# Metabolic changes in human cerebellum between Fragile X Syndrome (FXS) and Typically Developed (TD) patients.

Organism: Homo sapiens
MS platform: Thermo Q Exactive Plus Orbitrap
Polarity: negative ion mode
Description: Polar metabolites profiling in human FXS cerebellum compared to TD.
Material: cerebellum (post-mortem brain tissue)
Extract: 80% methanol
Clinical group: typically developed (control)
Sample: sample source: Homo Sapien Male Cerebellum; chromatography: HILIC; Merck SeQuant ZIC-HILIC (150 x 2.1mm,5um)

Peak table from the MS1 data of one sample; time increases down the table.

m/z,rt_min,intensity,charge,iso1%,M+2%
320.066,8.31,2.5e4,-,-,-
220.987,8.31,2.4e4,-,-,-
236.005,8.32,1.7e5,1,8,-
351.057,8.32,1.0e5,1,14,-
272.956,8.32,9.1e4,1,4,12
499.052,8.32,6.2e4,-,-,-
576.954,8.32,5.5e4,1,31,56
371.083,8.32,5.4e4,1,33,-
521.034,8.32,5.3e4,1,11,15
430.955,8.32,4.9e4,-,-,-
662.103,8.32,2.4e4,1,29,-
367.052,8.32,2.1e4,-,-,-
115.003,8.33,2.2e5,-,-,-
87.007,8.33,2.1e5,-,-,-
84.008,8.33,2.0e5,-,-,-
256.940,8.33,1.9e5,-,-,-
129.018,8.33,1.8e5,-,-,-
115.039,8.33,1.7e5,-,-,-
120.065,8.33,1.5e5,-,-,-
298.024,8.33,1.1e5,-,-,-
335.096,8.33,1.0e5,-,-,-
429.957,8.33,1.0e5,-,-,-
205.922,8.33,9.3e4,-,-,-
238.020,8.33,9.2e4,-,-,-
190.035,8.33,8.4e4,-,-,-
136.051,8.33,7.3e4,-,-,-
111.008,8.33,5.8e4,-,-,-
91.029,8.33,5.1e4,-,-,-
125.003,8.33,4.7e4,-,-,-
137.035,8.33,4.7e4,-,-,-
276.948,8.33,4.5e4,-,-,-
335.943,8.33,4.3e4,-,-,-
431.952,8.33,4.2e4,1,21,25
120.056,8.33,3.9e4,-,-,-
112.987,8.33,3.8e4,-,-,-
370.930,8.33,3.7e4,-,-,-
105.988,8.33,3.0e4,-,-,-
543.017,8.33,2.9e4,-,-,-
105.045,8.33,2.9e4,-,-,-
183.138,8.33,2.8e4,-,-,-
102.018,8.33,2.6e4,-,-,-
257.078,8.33,2.6e4,-,-,-
436.996,8.33,2.4e4,-,-,-
253.002,8.33,2.4e4,-,-,-
171.946,8.33,2.4e4,-,-,-
141.055,8.33,2.3e4,-,-,-
305.063,8.33,2.2e4,-,-,-
286.978,8.34,1.4e5,-,-,-
163.999,8.36,8.4e4,-,-,-
226.996,8.36,7.0e4,-,-,-
206.971,8.36,4.3e4,-,-,-
197.937,8.36,3.6e4,-,-,-
183.967,8.36,3.4e4,-,-,-
145.013,8.36,3.1e4,-,-,-
467.128,8.36,3.1e4,-,-,-
275.041,8.36,2.7e4,-,-,-
598.009,8.36,2.4e4,-,-,-
311.981,8.36,2.1e4,-,-,-
433.975,8.36,2.6e4,-,-,-
317.993,8.38,4.8e4,-,-,-
241.917,8.38,3.9e4,-,-,-
288.930,8.38,3.5e4,-,-,-
230.971,8.38,2.9e4,-,-,-
172.105,8.38,2.8e4,-,-,-
466.124,8.39,2.1e5,-,-,-
291.953,8.39,1.3e5,-,-,-
273.943,8.41,1.3e5,-,-,-
204.976,8.41,8.8e4,-,-,-
263.925,8.41,5.1e4,-,-,-
255.932,8.41,4.4e4,-,-,-
441.035,8.41,3.0e4,-,-,-
132.899,8.41,2.5e4,-,-,-
279.899,8.41,2.3e4,-,-,-
113.035,8.43,1.1e5,-,-,-
76.969,8.43,7.7e4,-,-,-
278.043,8.43,7.5e4,-,-,-
168.970,8.43,4.7e4,-,-,-
294.017,8.43,2.3e4,-,-,-
299.098,8.44,3.0e4,-,-,-
240.871,8.46,2.1e5,-,-,-
114.933,8.46,2.1e5,-,-,-
341.109,8.46,1.9e5,1,13,3
83.024,8.46,1.7e5,-,-,-
238.870,8.46,1.5e5,-,-,-
132.056,8.46,1.2e5,-,-,-
148.051,8.46,8.2e4,-,-,-
136.051,8.46,8.0e4,-,-,-
163.062,8.46,6.8e4,-,-,-
153.027,8.46,6.6e4,-,-,-
82.029,8.46,5.9e4,-,-,-
133.051,8.46,5.3e4,-,-,-
175.062,8.46,4.9e4,-,-,-
150.066,8.46,4.8e4,-,-,-
122.035,8.46,4.8e4,-,-,-
164.115,8.46,3.3e4,-,-,-
107.024,8.46,3.2e4,-,-,-
186.078,8.46,3.2e4,-,-,-
285.073,8.46,3.0e4,-,-,-
94.029,8.46,2.9e4,-,-,-
143.915,8.48,1.8e5,-,-,-
